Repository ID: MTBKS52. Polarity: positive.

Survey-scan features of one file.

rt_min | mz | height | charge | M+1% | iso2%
15.29 | 498.509 | 2.9e1 | - | - | -
15.29 | 535.503 | 2.3e1 | - | - | -
15.30 | 568.586 | 3.8e1 | - | - | -
15.30 | 652.675 | 2.6e1 | - | - | -
15.30 | 549.522 | 2.2e1 | - | - | -
15.30 | 611.628 | 1.5e1 | - | - | -
15.31 | 144.988 | 5.6e1 | - | - | -
15.31 | 582.598 | 4.2e1 | - | - | -
15.31 | 634.638 | 4.1e1 | - | - | -
15.31 | 565.555 | 3.4e1 | - | - | -
15.31 | 602.576 | 3.4e1 | - | - | -
15.31 | 286.916 | 2.2e1 | - | - | -
15.31 | 580.217 | 2.0e1 | - | - | -
15.31 | 156.996 | 1.8e1 | - | - | -
15.31 | 564.557 | 4.5e1 | - | - | -
15.31 | 590.578 | 4.2e1 | - | - | -
15.31 | 494.475 | 2.9e1 | - | - | -
15.31 | 514.538 | 1.6e1 | - | - | -
15.31 | 408.367 | 1.2e1 | - | - | -
15.32 | 593.287 | 6.1e1 | - | - | -
15.32 | 606.605 | 4.8e1 | - | - | -
15.32 | 610.637 | 3.9e1 | - | - | -
15.32 | 244.893 | 2.5e1 | - | - | -
15.32 | 146.980 | 2.5e1 | - | - | -
15.32 | 114.016 | 2.3e1 | - | - | -
15.32 | 643.606 | 1.4e1 | - | - | -
15.33 | 608.626 | 5.1e1 | - | - | -
15.33 | 551.537 | 3.1e1 | - | - | -
15.33 | 645.637 | 1.7e1 | - | - | -
15.33 | 102.511 | 1.6e1 | - | - | -
15.33 | 547.518 | 1.6e1 | - | - | -
15.33 | 258.919 | 1.4e1 | - | - | -
15.34 | 522.513 | 5.2e1 | - | - | -
15.34 | 646.635 | 3.9e1 | 1 | 54 | -
15.34 | 580.582 | 3.6e1 | - | - | -
15.34 | 632.634 | 3.2e1 | - | - | -
15.34 | 520.500 | 2.9e1 | - | - | -
15.34 | 551.545 | 2.9e1 | - | - | -
15.34 | 561.539 | 2.2e1 | - | - | -
15.34 | 521.503 | 2.1e1 | - | - | -
15.34 | 589.556 | 1.9e1 | - | - | -
15.34 | 113.520 | 1.5e1 | - | - | -
15.34 | 523.240 | 1.4e1 | - | - | -
15.34 | 125.973 | 1.1e1 | - | - | -
15.34 | 707.708 | 8.1e0 | - | - | -
15.35 | 580.595 | 5.0e1 | 1 | 45 | -
15.35 | 633.615 | 2.5e1 | - | - | -
15.35 | 587.543 | 2.1e1 | - | - | -
15.35 | 613.552 | 1.8e1 | - | - | -
15.35 | 499.519 | 1.7e1 | - | - | -
15.35 | 357.264 | 1.6e1 | - | - | -
15.35 | 639.165 | 1.2e1 | - | - | -
15.36 | 560.519 | 3.7e1 | - | - | -
15.36 | 549.528 | 2.9e1 | - | - | -
15.36 | 114.020 | 2.8e1 | - | - | -
15.36 | 557.481 | 1.1e1 | - | - | -
15.36 | 751.508 | 7.5e0 | - | - | -
15.36 | 144.986 | 6.0e1 | - | - | -
15.36 | 536.526 | 5.0e1 | - | - | -
15.36 | 553.559 | 3.2e1 | - | - | -
15.36 | 563.534 | 2.8e1 | - | - | -
15.36 | 509.493 | 1.9e1 | - | - | -
15.36 | 556.580 | 1.8e1 | - | - | -
15.36 | 528.548 | 1.7e1 | - | - | -
15.36 | 158.966 | 1.5e1 | - | - | -
15.36 | 113.968 | 1.3e1 | - | - | -
15.36 | 694.751 | 1.3e1 | - | - | -
15.36 | 124.970 | 1.2e1 | - | - | -
15.37 | 624.634 | 4.3e1 | - | - | -
15.37 | 596.614 | 4.3e1 | - | - | -
15.37 | 644.623 | 3.3e1 | - | - | -
15.37 | 441.330 | 2.3e1 | - | - | -
15.37 | 466.441 | 2.2e1 | - | - | -
15.37 | 124.965 | 2.1e1 | - | - | -
15.37 | 539.211 | 1.4e1 | - | - | -
15.38 | 600.555 | 2.7e1 | - | - | -
15.38 | 486.494 | 1.4e1 | - | - | -
15.39 | 550.537 | 5.4e1 | - | - | -
15.39 | 590.570 | 4.6e1 | - | - | -
15.39 | 508.498 | 4.2e1 | - | - | -
15.39 | 591.570 | 3.0e1 | - | - | -
15.39 | 646.647 | 2.9e1 | - | - | -
15.39 | 619.595 | 2.9e1 | - | - | -
15.39 | 676.680 | 2.6e1 | - | - | -
15.39 | 494.815 | 2.5e1 | - | - | -
15.39 | 511.526 | 2.0e1 | - | - | -
15.39 | 545.475 | 1.8e1 | - | - | -
15.39 | 643.617 | 1.6e1 | - | - | -
15.39 | 102.129 | 1.4e1 | - | - | -
15.39 | 611.554 | 9.5e0 | - | - | -
15.40 | 562.537 | 4.8e1 | - | - | -
15.40 | 532.496 | 3.4e1 | - | - | -
15.40 | 101.970 | 1.5e1 | - | - | -
15.41 | 538.549 | 6.1e1 | - | - | -
15.41 | 510.507 | 4.8e1 | - | - | -
15.41 | 610.627 | 3.9e1 | - | - | -
15.41 | 618.599 | 3.5e1 | - | - | -
15.41 | 605.584 | 2.6e1 | - | - | -
15.41 | 495.478 | 2.2e1 | - | - | -
15.41 | 137.967 | 1.4e1 | - | - | -
15.41 | 927.260 | 1.3e1 | - | - | -
15.42 | 223.992 | 4.6e1 | - | - | -
15.42 | 632.613 | 4.3e1 | - | - | -
15.42 | 561.532 | 2.5e1 | - | - | -
15.42 | 523.521 | 2.3e1 | - | - | -
15.42 | 521.491 | 2.2e1 | - | - | -
15.42 | 615.566 | 2.1e1 | - | - | -
15.42 | 625.660 | 1.9e1 | - | - | -
15.42 | 673.650 | 1.6e1 | - | - | -
15.42 | 223.996 | 4.0e1 | - | - | -
15.42 | 117.962 | 2.5e1 | - | - | -
15.42 | 615.577 | 1.6e1 | - | - | -
15.43 | 664.682 | 3.0e1 | - | - | -
15.43 | 628.576 | 2.8e1 | - | - | -
15.43 | 244.890 | 2.8e1 | - | - | -
15.43 | 631.593 | 2.2e1 | - | - | -
15.43 | 613.555 | 1.7e1 | - | - | -
15.43 | 136.023 | 1.5e1 | - | - | -
15.43 | 167.994 | 1.5e1 | - | - | -
15.43 | 102.089 | 1.1e1 | - | - | -
15.43 | 105.956 | 1.1e1 | - | - | -
15.44 | 548.523 | 5.4e1 | - | - | -
15.44 | 636.646 | 4.1e1 | - | - | -
15.44 | 567.581 | 3.6e1 | - | - | -
15.44 | 593.591 | 3.2e1 | - | - | -
15.44 | 586.543 | 3.1e1 | - | - | -
15.44 | 651.666 | 2.8e1 | - | - | -
15.44 | 511.512 | 2.4e1 | - | - | -
15.44 | 183.973 | 1.5e1 | - | - | -
15.45 | 616.586 | 4.6e1 | - | - | -
15.45 | 619.615 | 2.3e1 | - | - | -
15.45 | 556.595 | 1.9e1 | - | - | -
15.45 | 641.139 | 8.1e0 | - | - | -
15.46 | 622.631 | 5.5e1 | - | - | -
15.46 | 498.505 | 3.9e1 | - | - | -
15.46 | 103.958 | 1.9e1 | - | - | -
15.46 | 111.281 | 1.1e1 | - | - | -
15.47 | 636.654 | 5.8e1 | - | - | -
15.47 | 620.622 | 5.4e1 | - | - | -
15.47 | 646.635 | 4.2e1 | - | - | -
15.47 | 649.655 | 2.6e1 | - | - | -
15.47 | 532.494 | 2.5e1 | - | - | -
15.47 | 241.891 | 2.1e1 | - | - | -
15.47 | 698.649 | 1.3e1 | - | - | -
15.47 | 510.498 | 4.1e1 | - | - | -
15.47 | 605.599 | 3.5e1 | - | - | -
15.47 | 609.628 | 2.7e1 | - | - | -
15.47 | 569.591 | 2.2e1 | - | - | -
15.47 | 715.222 | 2.0e1 | - | - | -
15.47 | 543.220 | 1.6e1 | - | - | -
15.48 | 522.512 | 6.1e1 | - | - | -
15.48 | 594.604 | 5.6e1 | 1 | 53 | -
15.48 | 526.538 | 4.2e1 | - | - | -
15.48 | 591.568 | 3.7e1 | - | - | -
15.48 | 666.697 | 2.4e1 | - | - | -
15.48 | 541.563 | 2.3e1 | - | - | -
15.48 | 136.029 | 2.1e1 | - | - | -
15.48 | 114.020 | 1.7e1 | - | - | -
15.48 | 519.476 | 1.0e1 | - | - | -
15.49 | 523.509 | 3.4e1 | - | - | -
15.49 | 572.518 | 3.3e1 | - | - | -
15.49 | 528.562 | 2.1e1 | - | - | -
15.49 | 507.481 | 1.6e1 | - | - | -
15.49 | 149.027 | 1.0e1 | - | - | -
15.50 | 110.021 | 3.0e1 | - | - | -
15.50 | 525.540 | 2.4e1 | - | - | -
15.50 | 689.663 | 2.1e1 | - | - | -
15.50 | 492.462 | 1.7e1 | - | - | -
15.50 | 256.922 | 1.6e1 | - | - | -
15.50 | 442.446 | 1.2e1 | - | - | -
15.51 | 551.548 | 4.3e1 | - | - | -
15.51 | 588.557 | 4.2e1 | - | - | -
15.51 | 674.663 | 3.7e1 | - | - | -
15.51 | 483.480 | 1.4e1 | - | - | -
15.52 | 662.668 | 4.3e1 | - | - | -
15.52 | 223.996 | 3.8e1 | - | - | -
15.52 | 508.502 | 3.6e1 | - | - | -
15.52 | 579.577 | 3.4e1 | - | - | -
15.52 | 623.639 | 3.2e1 | - | - | -
15.52 | 684.638 | 2.3e1 | - | - | -
15.52 | 615.585 | 2.0e1 | - | - | -
15.52 | 449.279 | 1.0e1 | - | - | -
15.53 | 562.537 | 5.5e1 | - | - | -
15.53 | 546.501 | 3.4e1 | - | - | -
15.53 | 532.502 | 3.3e1 | - | - | -
15.53 | 182.194 | 2.9e1 | - | - | -
15.53 | 380.345 | 1.6e1 | - | - | -
15.53 | 102.134 | 1.2e1 | - | - | -
15.53 | 620.629 | 5.1e1 | - | - | -
15.53 | 582.601 | 5.1e1 | - | - | -
15.53 | 577.568 | 4.7e1 | - | - | -
15.53 | 644.620 | 4.5e1 | - | - | -
15.53 | 510.514 | 4.4e1 | - | - | -
15.53 | 138.982 | 3.0e1 | - | - | -
15.53 | 561.525 | 2.4e1 | - | - | -
15.53 | 611.636 | 2.1e1 | - | - | -
15.53 | 521.503 | 1.9e1 | - | - | -
15.53 | 927.258 | 1.9e1 | - | - | -
15.53 | 613.553 | 1.9e1 | - | - | -
15.53 | 490.416 | 1.0e1 | - | - | -
15.54 | 606.601 | 6.1e1 | - | - | -
15.54 | 618.610 | 5.4e1 | - | - | -
15.54 | 574.544 | 4.4e1 | - | - | -
15.54 | 165.995 | 3.1e1 | - | - | -
15.54 | 537.528 | 3.1e1 | - | - | -
15.54 | 628.587 | 3.1e1 | - | - | -
15.54 | 103.960 | 2.4e1 | - | - | -
15.54 | 466.445 | 1.9e1 | - | - | -
15.54 | 158.962 | 8.1e0 | - | - | -
15.55 | 508.492 | 3.8e1 | - | - | -
15.55 | 630.610 | 3.7e1 | - | - | -
15.55 | 646.645 | 3.4e1 | - | - | -
15.55 | 100.962 | 2.2e1 | - | - | -
15.55 | 480.460 | 2.0e1 | - | - | -
15.55 | 685.658 | 1.8e1 | - | - | -
15.56 | 540.555 | 5.8e1 | - | - | -
15.56 | 608.624 | 5.5e1 | - | - | -
15.56 | 245.887 | 4.9e1 | - | - | -
15.56 | 616.584 | 4.5e1 | - | - | -
15.56 | 650.669 | 4.4e1 | - | - | -
15.56 | 575.550 | 3.0e1 | - | - | -
15.56 | 527.551 | 1.6e1 | - | - | -
15.57 | 650.659 | 4.8e1 | - | - | -
15.57 | 634.635 | 4.7e1 | - | - | -
15.57 | 496.497 | 4.2e1 | - | - | -
15.57 | 284.917 | 4.1e1 | - | - | -
15.57 | 553.557 | 4.0e1 | - | - | -
15.57 | 555.571 | 3.1e1 | - | - | -
15.57 | 672.643 | 3.0e1 | - | - | -
15.58 | 146.982 | 3.9e1 | - | - | -
15.58 | 614.567 | 3.9e1 | - | - | -
15.58 | 597.620 | 1.6e1 | - | - | -
15.58 | 443.325 | 1.6e1 | - | - | -
15.58 | 105.957 | 1.2e1 | - | - | -
15.58 | 109.519 | 9.3e0 | - | - | -
15.58 | 507.273 | 5.9e1 | - | - | -
15.58 | 524.527 | 5.6e1 | - | - | -
15.58 | 537.517 | 4.1e1 | - | - | -
15.58 | 512.526 | 4.1e1 | - | - | -
15.58 | 595.604 | 3.3e1 | - | - | -
15.58 | 647.625 | 3.2e1 | - | - | -
15.58 | 669.643 | 1.8e1 | - | - | -
15.59 | 590.567 | 5.3e1 | - | - | -
15.59 | 558.514 | 2.9e1 | - | - | -
15.59 | 570.609 | 2.6e1 | - | - | -
15.59 | 635.640 | 2.5e1 | - | - | -
15.59 | 114.016 | 2.0e1 | - | - | -
15.59 | 136.027 | 1.8e1 | - | - | -
15.59 | 557.589 | 1.1e1 | - | - | -
15.60 | 568.588 | 5.6e1 | - | - | -
15.60 | 223.992 | 4.9e1 | - | - | -
15.60 | 616.594 | 4.2e1 | - | - | -
15.60 | 600.551 | 3.3e1 | - | - | -
15.60 | 494.817 | 1.5e1 | - | - | -
15.60 | 102.092 | 1.3e1 | - | - | -
15.60 | 125.976 | 1.1e1 | - | - | -
15.61 | 574.536 | 4.4e1 | - | - | -
15.61 | 621.630 | 3.4e1 | - | - | -
15.61 | 561.508 | 3.0e1 | - | - | -
15.61 | 541.567 | 2.4e1 | - | - | -
15.61 | 714.699 | 1.8e1 | 2 | 106 | -
15.62 | 638.651 | 3.9e1 | - | - | -
15.62 | 643.607 | 2.5e1 | - | - | -
15.62 | 357.270 | 1.9e1 | - | - | -
15.62 | 677.684 | 1.9e1 | - | - | -
15.62 | 521.488 | 1.9e1 | - | - | -
15.62 | 183.968 | 1.2e1 | - | - | -
15.62 | 485.503 | 9.1e0 | - | - | -
15.63 | 714.717 | 1.4e1 | - | - | -
15.64 | 662.680 | 3.7e1 | - | - | -
15.64 | 664.693 | 3.5e1 | - | - | -
15.64 | 470.473 | 2.2e1 | - | - | -
15.64 | 704.722 | 2.2e1 | - | - | -
15.64 | 102.130 | 1.2e1 | - | - | -
15.64 | 634.642 | 5.6e1 | - | - | -
15.64 | 582.598 | 4.7e1 | - | - | -
15.64 | 663.665 | 3.3e1 | - | - | -
15.64 | 581.599 | 3.3e1 | - | - | -
15.64 | 678.694 | 3.0e1 | - | - | -
15.65 | 101.013 | 2.4e1 | - | - | -
15.65 | 528.561 | 2.1e1 | - | - | -
15.65 | 507.483 | 1.9e1 | - | - | -
15.65 | 643.598 | 1.8e1 | - | - | -
15.66 | 534.509 | 4.8e1 | - | - | -
15.66 | 588.561 | 4.7e1 | - | - | -
15.66 | 506.480 | 2.9e1 | - | - | -
15.66 | 684.642 | 2.0e1 | - | - | -
15.66 | 675.673 | 1.7e1 | - | - | -
15.66 | 669.626 | 1.3e1 | - | - | -
15.66 | 481.328 | 9.5e0 | - | - | -
15.67 | 617.594 | 3.6e1 | - | - | -
15.67 | 605.590 | 3.4e1 | - | - | -
15.67 | 686.671 | 2.8e1 | - | - | -
15.67 | 495.346 | 8.1e0 | - | - | -
15.68 | 595.611 | 4.2e1 | - | - | -
15.68 | 609.619 | 3.6e1 | - | - | -
15.68 | 142.994 | 3.5e1 | - | - | -
15.68 | 532.488 | 3.4e1 | - | - | -
15.68 | 535.509 | 2.9e1 | - | - | -
15.68 | 165.996 | 2.7e1 | - | - | -
15.68 | 598.645 | 1.9e1 | - | - | -
15.68 | 700.691 | 1.7e1 | - | - | -
15.68 | 751.519 | 1.4e1 | - | - | -
15.69 | 579.586 | 5.1e1 | - | - | -
15.69 | 498.517 | 3.5e1 | - | - | -
15.69 | 623.643 | 3.1e1 | - | - | -
15.69 | 633.629 | 3.0e1 | - | - | -
15.69 | 429.413 | 2.9e1 | - | - | -
15.69 | 589.552 | 2.9e1 | - | - | -
15.69 | 716.211 | 1.3e1 | - | - | -
15.69 | 574.547 | 5.4e1 | - | - | -
15.69 | 690.693 | 4.1e1 | - | - | -
15.69 | 642.599 | 3.8e1 | - | - | -
15.69 | 586.540 | 3.4e1 | - | - | -
15.69 | 629.578 | 2.5e1 | - | - | -
15.69 | 518.479 | 2.3e1 | - | - | -
15.69 | 655.617 | 2.1e1 | - | - | -
15.69 | 499.504 | 1.2e1 | - | - | -
15.70 | 610.644 | 5.2e1 | - | - | -
15.70 | 546.518 | 4.8e1 | - | - | -
15.70 | 547.512 | 2.3e1 | - | - | -
15.70 | 559.507 | 2.0e1 | - | - | -
15.70 | 113.965 | 1.2e1 | - | - | -
15.71 | 636.655 | 5.8e1 | - | - | -
15.71 | 630.613 | 4.7e1 | - | - | -
15.71 | 572.525 | 3.6e1 | - | - | -
15.71 | 601.571 | 2.8e1 | - | - | -
15.71 | 511.509 | 2.6e1 | - | - | -
15.71 | 138.977 | 2.1e1 | - | - | -
15.71 | 492.468 | 1.9e1 | - | - | -
15.71 | 726.708 | 1.5e1 | - | - | -
15.71 | 746.580 | 1.2e1 | - | - | -
15.72 | 644.613 | 5.2e1 | - | - | -
15.72 | 628.602 | 3.6e1 | - | - | -
15.72 | 716.710 | 2.8e1 | - | - | -
15.72 | 561.513 | 2.6e1 | - | - | -
15.72 | 927.276 | 2.1e1 | - | - | -
15.73 | 624.639 | 5.4e1 | - | - | -
15.73 | 688.678 | 3.5e1 | - | - | -
15.74 | 526.535 | 6.0e1 | - | - | -
15.74 | 648.654 | 5.2e1 | - | - | -
15.74 | 582.598 | 4.8e1 | 1 | 49 | -
15.74 | 567.570 | 3.7e1 | - | - | -
15.74 | 528.553 | 3.1e1 | - | - | -
15.74 | 498.506 | 2.9e1 | - | - | -
15.74 | 523.509 | 2.8e1 | - | - | -
15.74 | 544.503 | 2.0e1 | - | - | -
15.74 | 758.499 | 1.9e1 | - | - | -
15.75 | 524.531 | 5.6e1 | - | - | -
15.75 | 588.556 | 5.5e1 | - | - | -
15.75 | 186.983 | 3.6e1 | - | - | -
15.75 | 512.534 | 3.4e1 | - | - | -
15.75 | 517.449 | 1.0e1 | - | - | -
15.75 | 115.967 | 3.2e1 | - | - | -
15.75 | 541.563 | 2.4e1 | - | - | -
15.75 | 710.669 | 1.8e1 | - | - | -
15.75 | 527.558 | 1.8e1 | - | - | -
15.75 | 468.465 | 1.5e1 | - | - | -
15.76 | 286.909 | 2.5e1 | - | - | -
15.76 | 452.415 | 2.2e1 | - | - | -
15.76 | 504.461 | 1.9e1 | - | - | -
15.76 | 413.276 | 1.7e1 | - | - | -
15.77 | 630.603 | 5.0e1 | - | - | -
15.77 | 660.651 | 4.4e1 | - | - | -
15.77 | 605.594 | 4.2e1 | - | - | -
15.77 | 647.628 | 3.1e1 | - | - | -
15.77 | 637.403 | 2.1e1 | - | - | -
15.78 | 560.527 | 4.8e1 | - | - | -
15.78 | 508.494 | 4.6e1 | - | - | -
15.78 | 182.195 | 2.9e1 | - | - | -
15.78 | 498.519 | 2.9e1 | - | - | -
15.78 | 341.274 | 1.6e1 | - | - | -
15.79 | 182.968 | 5.6e1 | - | - | -
15.79 | 662.665 | 5.3e1 | - | - | -
15.79 | 591.567 | 4.6e1 | - | - | -
15.79 | 223.990 | 3.4e1 | - | - | -
15.79 | 601.554 | 3.1e1 | - | - | -
15.79 | 732.742 | 1.9e1 | - | - | -
15.79 | 273.168 | 1.0e1 | - | - | -
15.79 | 790.567 | 8.6e0 | - | - | -
15.80 | 536.530 | 5.9e1 | - | - | -
15.80 | 551.546 | 4.6e1 | - | - | -
15.80 | 614.569 | 4.5e1 | - | - | -
15.80 | 672.653 | 3.6e1 | - | - | -
15.80 | 589.557 | 3.1e1 | - | - | -
15.80 | 165.997 | 2.4e1 | - | - | -
15.80 | 716.700 | 1.9e1 | - | - | -
15.80 | 715.215 | 1.9e1 | - | - | -
15.80 | 217.110 | 1.8e1 | - | - | -
15.80 | 559.512 | 1.5e1 | - | - | -
15.80 | 708.515 | 1.2e1 | - | - | -
15.80 | 512.524 | 3.9e1 | - | - | -
15.80 | 584.619 | 2.5e1 | - | - | -
15.80 | 492.461 | 1.6e1 | - | - | -
15.80 | 393.309 | 1.2e1 | - | - | -
15.80 | 490.445 | 1.0e1 | - | - | -
15.81 | 628.594 | 5.0e1 | - | - | -
15.81 | 690.701 | 4.0e1 | - | - | -
15.81 | 652.683 | 3.6e1 | - | - | -
15.81 | 186.988 | 3.6e1 | - | - | -
